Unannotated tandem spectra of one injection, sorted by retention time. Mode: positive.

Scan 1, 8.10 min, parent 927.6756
DOMINANT [> 50 %]: m/z 537.395
MAJOR [15–50 %]: m/z 538.396
MINOR [4–15 %]: m/z 539.395; 413.267
TRACE [≤ 4 %]: m/z 414.272

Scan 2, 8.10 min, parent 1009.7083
DOMINANT [> 50 %]: m/z 537.394; 495.298
MAJOR [15–50 %]: m/z 538.395; 496.305
MINOR [4–15 %]: m/z 539.394; 497.303; 540.379
TRACE [≤ 4 %]: m/z 540.409; 369.207; 541.426

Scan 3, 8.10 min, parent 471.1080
DOMINANT [> 50 %]: m/z 172.116
MAJOR [15–50 %]: m/z 249.067; 116.053; 362.208; 305.131; 361.190; 173.066; 218.079; 469.389; 250.101

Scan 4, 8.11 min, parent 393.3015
DOMINANT [> 50 %]: m/z 149.023
MAJOR [15–50 %]: m/z 150.024; 121.028
MINOR [4–15 %]: m/z 148.124; 210.972; 102.978; 167.039; 150.074; 323.156; 151.038

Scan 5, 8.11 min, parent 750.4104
DOMINANT [> 50 %]: m/z 711.378; 709.375; 710.391
MAJOR [15–50 %]: m/z 712.382; 695.353; 747.513; 251.095; 693.356; 748.499; 654.307

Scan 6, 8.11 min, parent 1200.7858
DOMINANT [> 50 %]: m/z 1200.776
MAJOR [15–50 %]: m/z 219.174; 685.445; 537.397
MINOR [4–15 %]: m/z 538.402; 581.249; 899.610; 921.580; 479.832; 265.956

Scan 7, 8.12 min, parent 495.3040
DOMINANT [> 50 %]: m/z 495.300
MINOR [4–15 %]: m/z 379.195; 170.117; 317.879; 330.141
TRACE [≤ 4 %]: m/z 179.220; 321.170; 338.720; 310.225; 319.787

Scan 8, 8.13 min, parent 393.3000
DOMINANT [> 50 %]: m/z 149.023
MAJOR [15–50 %]: m/z 150.028
MINOR [4–15 %]: m/z 121.029; 391.207; 95.905; 122.032; 149.051; 151.028; 151.085; 107.992

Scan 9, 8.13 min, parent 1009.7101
DOMINANT [> 50 %]: m/z 537.396
MAJOR [15–50 %]: m/z 495.298; 538.397
MINOR [4–15 %]: m/z 496.304; 226.957; 539.393; 384.188; 411.173; 538.510; 497.326

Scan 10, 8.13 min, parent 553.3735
DOMINANT [> 50 %]: m/z 551.402; 550.621; 551.625; 443.294; 551.437
MAJOR [15–50 %]: m/z 153.051; 313.192; 146.099; 198.183; 364.242

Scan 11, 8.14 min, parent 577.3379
DOMINANT [> 50 %]: m/z 240.960; 577.346
MAJOR [15–50 %]: m/z 409.146; 242.953; 222.949; 186.944; 170.934; 410.147; 371.169; 241.964

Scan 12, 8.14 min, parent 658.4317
DOMINANT [> 50 %]: m/z 658.424; 598.415; 293.156; 274.138
MAJOR [15–50 %]: m/z 246.155; 486.273; 228.135; 201.127; 426.254; 599.414

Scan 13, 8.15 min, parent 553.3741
DOMINANT [> 50 %]: m/z 551.629; 550.622
MAJOR [15–50 %]: m/z 551.407; 551.350; 326.312; 206.075; 109.101; 314.188; 174.988; 198.940

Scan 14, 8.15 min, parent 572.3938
DOMINANT [> 50 %]: m/z 572.389
MAJOR [15–50 %]: m/z 460.270; 248.127; 266.134; 348.148; 461.278; 317.170; 202.124; 132.042; 230.116

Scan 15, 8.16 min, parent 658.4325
DOMINANT [> 50 %]: m/z 658.430
MAJOR [15–50 %]: m/z 486.282; 246.153; 598.407; 247.132; 201.126; 256.130; 310.173; 166.955; 174.073

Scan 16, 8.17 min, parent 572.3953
DOMINANT [> 50 %]: m/z 572.393; 248.129; 460.267; 202.122; 512.374; 400.245
MAJOR [15–50 %]: m/z 266.141; 461.277; 348.143; 317.176

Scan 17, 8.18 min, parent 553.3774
DOMINANT [> 50 %]: m/z 551.410; 553.377; 550.627
MAJOR [15–50 %]: m/z 313.175; 298.353; 110.062; 308.255; 142.000; 550.848; 111.056

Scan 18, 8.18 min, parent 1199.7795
DOMINANT [> 50 %]: m/z 1199.767
MINOR [4–15 %]: m/z 226.947; 444.900; 358.108; 922.543; 365.105; 921.573; 1150.093; 219.165; 383.148

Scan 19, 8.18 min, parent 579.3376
DOMINANT [> 50 %]: m/z 242.957; 240.963; 409.142
MAJOR [15–50 %]: m/z 576.380; 577.398; 168.934; 142.946; 411.132; 122.094; 510.319

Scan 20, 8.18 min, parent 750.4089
DOMINANT [> 50 %]: m/z 709.379; 710.384
MAJOR [15–50 %]: m/z 711.390; 712.380; 205.095; 694.345; 693.344; 713.419
MINOR [4–15 %]: m/z 147.087; 713.366

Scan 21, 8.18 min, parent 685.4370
DOMINANT [> 50 %]: m/z 685.428
MAJOR [15–50 %]: m/z 311.292; 574.342; 621.441; 598.886; 295.078; 681.537; 426.300; 226.944; 445.971

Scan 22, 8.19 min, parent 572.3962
DOMINANT [> 50 %]: m/z 572.390; 460.267
MAJOR [15–50 %]: m/z 248.130; 512.378; 266.143; 317.174; 570.732; 230.128; 202.122; 119.050

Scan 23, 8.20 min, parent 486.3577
DOMINANT [> 50 %]: m/z 486.355
MAJOR [15–50 %]: m/z 374.227; 244.104; 270.763; 283.147; 146.824; 223.271; 483.262; 284.817; 262.103

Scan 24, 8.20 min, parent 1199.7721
DOMINANT [> 50 %]: m/z 1199.768
MINOR [4–15 %]: m/z 537.411; 899.586; 537.297; 647.069; 371.175; 685.440; 921.604; 729.275; 1090.011

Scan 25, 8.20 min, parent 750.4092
DOMINANT [> 50 %]: m/z 709.384
MAJOR [15–50 %]: m/z 711.385; 710.386; 712.390
MINOR [4–15 %]: m/z 695.347; 747.524; 696.344; 747.569; 748.563; 694.351

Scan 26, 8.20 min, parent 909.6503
DOMINANT [> 50 %]: m/z 909.655
MAJOR [15–50 %]: m/z 537.401; 309.185; 907.556; 346.794; 907.677; 234.081; 301.213; 668.734; 799.244

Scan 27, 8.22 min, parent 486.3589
DOMINANT [> 50 %]: m/z 486.357
MAJOR [15–50 %]: m/z 374.229; 375.232; 262.103; 342.290; 245.143; 376.213
MINOR [4–15 %]: m/z 120.988; 136.914; 221.996

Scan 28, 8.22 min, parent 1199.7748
DOMINANT [> 50 %]: m/z 1199.765
MAJOR [15–50 %]: m/z 219.173
MINOR [4–15 %]: m/z 226.946; 922.610; 1196.921; 900.604; 522.743; 842.409; 243.951; 221.181

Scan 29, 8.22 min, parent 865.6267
DOMINANT [> 50 %]: m/z 865.623
MINOR [4–15 %]: m/z 252.882; 200.930; 218.929; 366.906; 863.624; 363.912; 404.829; 226.961; 426.286

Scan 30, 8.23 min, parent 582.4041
DOMINANT [> 50 %]: m/z 582.399
MINOR [4–15 %]: m/z 554.370; 282.282; 549.577; 135.004; 122.094; 224.942; 333.165; 497.287; 158.972

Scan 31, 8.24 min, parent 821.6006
DOMINANT [> 50 %]: m/z 821.591
MINOR [4–15 %]: m/z 474.146; 810.365; 153.048; 279.105; 531.466; 819.552; 722.550; 243.938; 459.380

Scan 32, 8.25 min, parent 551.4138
DOMINANT [> 50 %]: m/z 551.418; 298.352; 314.188; 164.857; 447.383; 193.152; 548.667; 330.253; 122.098; 215.091

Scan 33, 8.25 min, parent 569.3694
DOMINANT [> 50 %]: m/z 569.371; 184.884; 226.948
MAJOR [15–50 %]: m/z 567.393; 364.884; 142.938; 532.380; 283.263; 312.297; 329.180

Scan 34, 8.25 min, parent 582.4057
DOMINANT [> 50 %]: m/z 582.403
MAJOR [15–50 %]: m/z 242.957
MINOR [4–15 %]: m/z 580.246; 339.229; 249.116; 184.886; 370.736; 357.320; 549.777; 215.053

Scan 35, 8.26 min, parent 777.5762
DOMINANT [> 50 %]: m/z 777.565
MINOR [4–15 %]: m/z 236.156; 200.944; 116.108; 203.055; 252.888; 576.863; 315.110; 263.144; 479.253

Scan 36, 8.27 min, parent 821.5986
DOMINANT [> 50 %]: m/z 821.593
MINOR [4–15 %]: m/z 158.964; 726.268; 269.974; 333.288; 442.950; 664.443; 646.001; 107.965; 197.977

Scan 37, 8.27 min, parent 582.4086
DOMINANT [> 50 %]: m/z 582.402
MAJOR [15–50 %]: m/z 242.953; 158.961; 414.916; 282.279; 411.154; 226.966; 580.612; 277.190; 580.354

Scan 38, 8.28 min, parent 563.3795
DOMINANT [> 50 %]: m/z 563.374
MAJOR [15–50 %]: m/z 561.396
MINOR [4–15 %]: m/z 500.845; 281.294; 421.252; 526.081; 532.363; 560.291; 158.975; 167.055

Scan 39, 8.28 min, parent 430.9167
DOMINANT [> 50 %]: m/z 429.325; 311.292; 312.299; 161.117
MAJOR [15–50 %]: m/z 184.888; 217.101; 317.184; 365.132; 248.900; 188.132

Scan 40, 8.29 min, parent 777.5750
DOMINANT [> 50 %]: m/z 777.576
MAJOR [15–50 %]: m/z 775.566
MINOR [4–15 %]: m/z 193.095; 775.511; 379.146; 439.280; 664.885; 129.983; 431.299; 184.892

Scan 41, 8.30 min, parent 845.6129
DOMINANT [> 50 %]: m/z 845.617
MAJOR [15–50 %]: m/z 279.088; 207.105; 280.089; 777.550; 785.582; 251.090; 843.659; 673.405; 683.041

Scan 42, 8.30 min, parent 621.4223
DOMINANT [> 50 %]: m/z 621.418
MAJOR [15–50 %]: m/z 619.415; 240.968; 241.964; 240.945; 491.311; 125.094; 184.893; 310.342; 155.921

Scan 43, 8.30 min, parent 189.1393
DOMINANT [> 50 %]: m/z 189.138
MAJOR [15–50 %]: m/z 187.115; 174.112; 172.113; 161.107; 107.069; 174.129; 159.085; 117.960; 174.091

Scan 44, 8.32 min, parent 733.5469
DOMINANT [> 50 %]: m/z 733.544
MINOR [4–15 %]: m/z 242.915; 184.895; 706.523; 731.417; 347.214; 394.407; 198.989; 484.857; 660.045

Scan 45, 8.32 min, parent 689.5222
DOMINANT [> 50 %]: m/z 689.523
MINOR [4–15 %]: m/z 686.441; 687.643; 366.801; 687.433; 158.965; 174.018; 239.127; 268.854; 274.246

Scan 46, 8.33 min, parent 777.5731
DOMINANT [> 50 %]: m/z 777.572; 775.516
MAJOR [15–50 %]: m/z 226.954; 213.097; 441.432; 230.016; 774.694; 758.847; 173.072; 381.810

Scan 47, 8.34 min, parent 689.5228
DOMINANT [> 50 %]: m/z 689.516
MINOR [4–15 %]: m/z 686.432; 687.444; 353.258; 135.000; 350.291; 586.787; 386.134; 149.127; 286.004

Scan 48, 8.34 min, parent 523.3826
DOMINANT [> 50 %]: m/z 354.797; 337.168; 174.002; 465.554; 387.230; 185.103; 338.168; 301.199; 320.857; 129.983

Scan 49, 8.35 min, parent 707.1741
DOMINANT [> 50 %]: m/z 707.173
MAJOR [15–50 %]: m/z 705.488; 142.955; 225.053; 184.891; 197.993; 305.783
MINOR [4–15 %]: m/z 704.803; 164.067; 331.891

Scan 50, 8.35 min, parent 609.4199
DOMINANT [> 50 %]: m/z 609.421
MAJOR [15–50 %]: m/z 607.386; 283.264; 242.950; 135.004; 414.997; 222.089; 566.987; 107.028; 576.883

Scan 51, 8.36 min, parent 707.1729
DOMINANT [> 50 %]: m/z 707.169
MAJOR [15–50 %]: m/z 705.502; 625.641; 298.810; 357.152; 355.072; 284.898; 696.590
MINOR [4–15 %]: m/z 268.981; 352.881

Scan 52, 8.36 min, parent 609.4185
DOMINANT [> 50 %]: m/z 609.412
MAJOR [15–50 %]: m/z 184.894; 283.264; 607.897; 553.889; 155.069; 174.023; 497.258; 251.981; 173.984

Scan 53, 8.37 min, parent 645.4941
DOMINANT [> 50 %]: m/z 645.490
MINOR [4–15 %]: m/z 184.899; 642.914; 643.420; 250.895; 586.353; 305.021; 577.337; 642.334; 641.451

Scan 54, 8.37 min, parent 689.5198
DOMINANT [> 50 %]: m/z 686.441; 653.316; 243.933; 686.791; 252.870; 107.967; 660.995; 299.054; 687.499; 687.151

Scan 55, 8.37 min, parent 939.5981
DOMINANT [> 50 %]: m/z 939.596
MINOR [4–15 %]: m/z 391.897; 471.106; 701.468; 363.996; 631.423; 312.312; 339.260; 564.247; 537.376

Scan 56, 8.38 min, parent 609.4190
DOMINANT [> 50 %]: m/z 283.255; 369.198; 255.234; 283.268; 184.889; 242.957; 388.308; 204.137; 390.912; 252.877

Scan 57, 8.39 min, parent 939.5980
DOMINANT [> 50 %]: m/z 939.604
MINOR [4–15 %]: m/z 226.950; 158.963; 523.362; 880.662; 301.175; 287.102; 371.013; 386.169; 399.208

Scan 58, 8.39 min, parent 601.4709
DOMINANT [> 50 %]: m/z 601.465
MINOR [4–15 %]: m/z 599.424; 176.061; 199.995; 599.469; 101.930; 170.125; 599.871; 598.395; 143.018

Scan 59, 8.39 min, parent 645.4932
DOMINANT [> 50 %]: m/z 645.493
MAJOR [15–50 %]: m/z 371.165; 642.925; 643.929; 643.504; 226.955
MINOR [4–15 %]: m/z 359.884; 577.390; 603.430; 643.414

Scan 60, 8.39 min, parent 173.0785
DOMINANT [> 50 %]: m/z 156.085
MAJOR [15–50 %]: m/z 109.951; 97.033; 160.111; 132.072; 145.076; 117.045; 157.088; 133.961; 131.068

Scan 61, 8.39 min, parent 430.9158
DOMINANT [> 50 %]: m/z 311.288
MAJOR [15–50 %]: m/z 410.319; 429.300; 429.330; 149.838; 192.998; 225.008; 226.955; 291.014; 201.069

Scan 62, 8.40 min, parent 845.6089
DOMINANT [> 50 %]: m/z 845.617
MAJOR [15–50 %]: m/z 279.086; 297.103; 731.529; 226.950; 294.945; 280.087; 673.481; 653.484; 673.446

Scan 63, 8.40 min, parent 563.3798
DOMINANT [> 50 %]: m/z 563.374
MAJOR [15–50 %]: m/z 226.952; 281.300; 158.969; 561.403; 496.020; 282.270
MINOR [4–15 %]: m/z 357.156; 228.223; 533.687

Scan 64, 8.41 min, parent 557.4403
DOMINANT [> 50 %]: m/z 557.436
MINOR [4–15 %]: m/z 554.383; 555.299; 555.415; 123.105; 411.323; 554.877; 555.360; 108.964; 125.939

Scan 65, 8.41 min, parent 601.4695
DOMINANT [> 50 %]: m/z 601.464
MAJOR [15–50 %]: m/z 599.397; 598.923; 158.960; 598.901
MINOR [4–15 %]: m/z 311.282; 226.946; 598.895; 128.959; 537.401

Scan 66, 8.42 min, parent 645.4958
DOMINANT [> 50 %]: m/z 645.498
MAJOR [15–50 %]: m/z 642.414; 243.945; 640.629; 642.925; 305.184; 587.509; 601.387; 95.090; 203.066

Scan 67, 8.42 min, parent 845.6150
DOMINANT [> 50 %]: m/z 845.613
MAJOR [15–50 %]: m/z 561.344; 265.961; 439.155; 279.079; 673.463; 842.567; 562.361; 228.947; 807.649

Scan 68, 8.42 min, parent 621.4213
DOMINANT [> 50 %]: m/z 621.422
MAJOR [15–50 %]: m/z 619.457; 339.142; 413.158; 619.448; 267.208; 271.166
MINOR [4–15 %]: m/z 243.122; 158.968; 240.959

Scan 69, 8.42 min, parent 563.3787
DOMINANT [> 50 %]: m/z 563.378
MAJOR [15–50 %]: m/z 561.405; 281.304; 226.953; 228.108; 222.115; 184.897; 395.165; 199.005; 369.209

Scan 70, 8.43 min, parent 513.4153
DOMINANT [> 50 %]: m/z 513.415
MAJOR [15–50 %]: m/z 227.181
MINOR [4–15 %]: m/z 178.138; 158.960; 132.045; 238.991; 132.989; 511.413; 135.014; 185.881

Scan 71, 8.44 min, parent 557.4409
DOMINANT [> 50 %]: m/z 557.442
MINOR [4–15 %]: m/z 129.988; 388.234; 255.259; 554.784; 200.956; 216.917; 243.144; 327.151; 286.839

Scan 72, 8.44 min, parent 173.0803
DOMINANT [> 50 %]: m/z 160.103; 145.071; 156.082; 143.053; 138.177; 143.072; 171.098; 169.915
MAJOR [15–50 %]: m/z 157.078; 159.098

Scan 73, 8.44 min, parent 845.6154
DOMINANT [> 50 %]: m/z 279.087; 845.607
MAJOR [15–50 %]: m/z 297.089; 842.647; 193.122; 123.086; 159.075; 217.090; 520.341; 561.345

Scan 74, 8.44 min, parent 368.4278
DOMINANT [> 50 %]: m/z 368.425
MAJOR [15–50 %]: m/z 211.103; 282.016; 120.088; 105.069; 232.950; 366.284; 280.183; 324.206; 135.000

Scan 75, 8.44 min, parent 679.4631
DOMINANT [> 50 %]: m/z 679.461; 677.475
MAJOR [15–50 %]: m/z 677.365; 184.893; 226.945; 677.526; 642.915; 597.349; 106.948
MINOR [4–15 %]: m/z 371.165

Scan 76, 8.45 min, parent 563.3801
DOMINANT [> 50 %]: m/z 563.379
MAJOR [15–50 %]: m/z 226.955; 561.440; 561.353; 561.499; 284.226; 443.051; 561.154; 561.400; 560.431

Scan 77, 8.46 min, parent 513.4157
DOMINANT [> 50 %]: m/z 513.412
MAJOR [15–50 %]: m/z 116.055
MINOR [4–15 %]: m/z 290.285; 156.142; 213.021; 190.875; 158.962; 511.391; 422.811; 467.356

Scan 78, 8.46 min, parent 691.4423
DOMINANT [> 50 %]: m/z 691.441; 251.090
MAJOR [15–50 %]: m/z 689.507; 205.085; 653.321; 226.950; 311.295; 158.959; 637.273; 688.462

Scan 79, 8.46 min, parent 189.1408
DOMINANT [> 50 %]: m/z 189.142
MAJOR [15–50 %]: m/z 161.104; 141.873; 148.100; 121.098; 136.947; 173.112; 174.110; 159.090; 145.081

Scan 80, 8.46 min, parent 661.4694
DOMINANT [> 50 %]: m/z 661.461
MAJOR [15–50 %]: m/z 226.955; 549.335; 659.484; 659.598; 207.059; 179.068; 225.074; 601.445; 233.281

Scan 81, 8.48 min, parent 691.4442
DOMINANT [> 50 %]: m/z 691.439; 269.102; 689.520; 251.090; 205.085; 233.081
MAJOR [15–50 %]: m/z 311.288; 631.423; 134.106; 206.086

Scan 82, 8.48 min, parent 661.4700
DOMINANT [> 50 %]: m/z 225.069; 207.067; 378.203; 549.345; 255.946; 172.127; 169.055; 602.451; 659.460; 327.270

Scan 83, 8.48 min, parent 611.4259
DOMINANT [> 50 %]: m/z 611.421
MAJOR [15–50 %]: m/z 142.934; 351.682; 357.318; 255.237; 407.313; 576.391; 609.419; 608.865; 195.138

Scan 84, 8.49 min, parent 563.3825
DOMINANT [> 50 %]: m/z 563.377
MAJOR [15–50 %]: m/z 561.390; 158.971; 561.438; 281.295
MINOR [4–15 %]: m/z 465.807; 349.282; 429.268; 179.069; 100.900

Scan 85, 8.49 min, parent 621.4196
DOMINANT [> 50 %]: m/z 621.421
MAJOR [15–50 %]: m/z 411.148; 246.098; 619.442; 619.398; 413.142; 618.477; 517.326; 618.895; 129.993

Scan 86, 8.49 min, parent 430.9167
DOMINANT [> 50 %]: m/z 311.294; 226.953; 312.295; 429.329; 158.972; 389.301
MAJOR [15–50 %]: m/z 129.988; 233.111; 385.220; 157.980

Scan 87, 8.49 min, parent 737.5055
DOMINANT [> 50 %]: m/z 737.506
MAJOR [15–50 %]: m/z 735.555; 734.523; 157.126; 229.141; 336.176; 425.085; 226.961; 158.963; 315.224

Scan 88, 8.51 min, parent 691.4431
DOMINANT [> 50 %]: m/z 689.516; 691.437; 233.083; 688.457; 187.076
MAJOR [15–50 %]: m/z 251.091; 269.099; 631.416; 189.093; 265.970

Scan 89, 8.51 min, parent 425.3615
DOMINANT [> 50 %]: m/z 425.359
MAJOR [15–50 %]: m/z 367.197; 309.285; 149.047; 306.723; 241.100; 100.106; 408.129; 159.900; 421.677

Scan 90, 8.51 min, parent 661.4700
DOMINANT [> 50 %]: m/z 661.473; 225.078
MAJOR [15–50 %]: m/z 161.061; 601.445; 179.071; 550.355; 226.081; 495.265; 546.355; 551.330

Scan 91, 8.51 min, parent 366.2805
DOMINANT [> 50 %]: m/z 280.170; 366.280
MAJOR [15–50 %]: m/z 281.174; 263.157; 161.096; 350.142; 266.165; 240.143; 120.084; 149.098

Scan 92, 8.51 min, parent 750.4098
DOMINANT [> 50 %]: m/z 709.382
MAJOR [15–50 %]: m/z 710.383; 712.392; 711.362; 711.399; 748.508; 712.326; 694.333; 747.486; 693.375

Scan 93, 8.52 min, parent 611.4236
DOMINANT [> 50 %]: m/z 611.420
MAJOR [15–50 %]: m/z 283.266; 284.260; 255.230; 280.194; 199.053; 472.191; 240.958; 200.953; 223.081

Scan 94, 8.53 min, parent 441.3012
DOMINANT [> 50 %]: m/z 352.690; 153.837; 124.108; 136.012; 353.655; 184.889; 191.031; 371.147; 315.167; 315.142

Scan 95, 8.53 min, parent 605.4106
DOMINANT [> 50 %]: m/z 605.402; 603.460
MAJOR [15–50 %]: m/z 225.077; 603.475; 603.403; 602.489; 493.259; 215.135; 133.065; 179.069

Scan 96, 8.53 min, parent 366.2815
DOMINANT [> 50 %]: m/z 280.169; 366.278; 294.184
MAJOR [15–50 %]: m/z 184.887; 240.138; 281.177; 322.213; 136.126; 119.110; 337.188

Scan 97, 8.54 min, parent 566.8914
DOMINANT [> 50 %]: m/z 226.952
MAJOR [15–50 %]: m/z 564.389; 565.361; 175.955; 565.379; 283.297; 129.983; 159.975; 329.192; 386.318

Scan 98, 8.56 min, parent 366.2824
DOMINANT [> 50 %]: m/z 280.169; 366.280
MAJOR [15–50 %]: m/z 120.083; 281.175; 266.150; 132.078; 118.057; 121.065; 294.194; 295.188

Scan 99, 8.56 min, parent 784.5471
DOMINANT [> 50 %]: m/z 122.095
MAJOR [15–50 %]: m/z 123.093
MINOR [4–15 %]: m/z 124.086; 107.074; 106.067; 235.145; 495.257; 552.311; 551.319; 781.535

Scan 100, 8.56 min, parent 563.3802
DOMINANT [> 50 %]: m/z 563.376; 561.397
MAJOR [15–50 %]: m/z 226.952; 282.270; 432.751; 315.987; 184.887; 245.069; 179.180; 559.411

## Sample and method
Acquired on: maXis
Sample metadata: method: Bruker maXis qTOF, positive ESI, C18 reversed phase LC-MS/MS; run type: standard; material: natural product library compound MLS000737867
Dataset: NIH Natural Products Library
Repository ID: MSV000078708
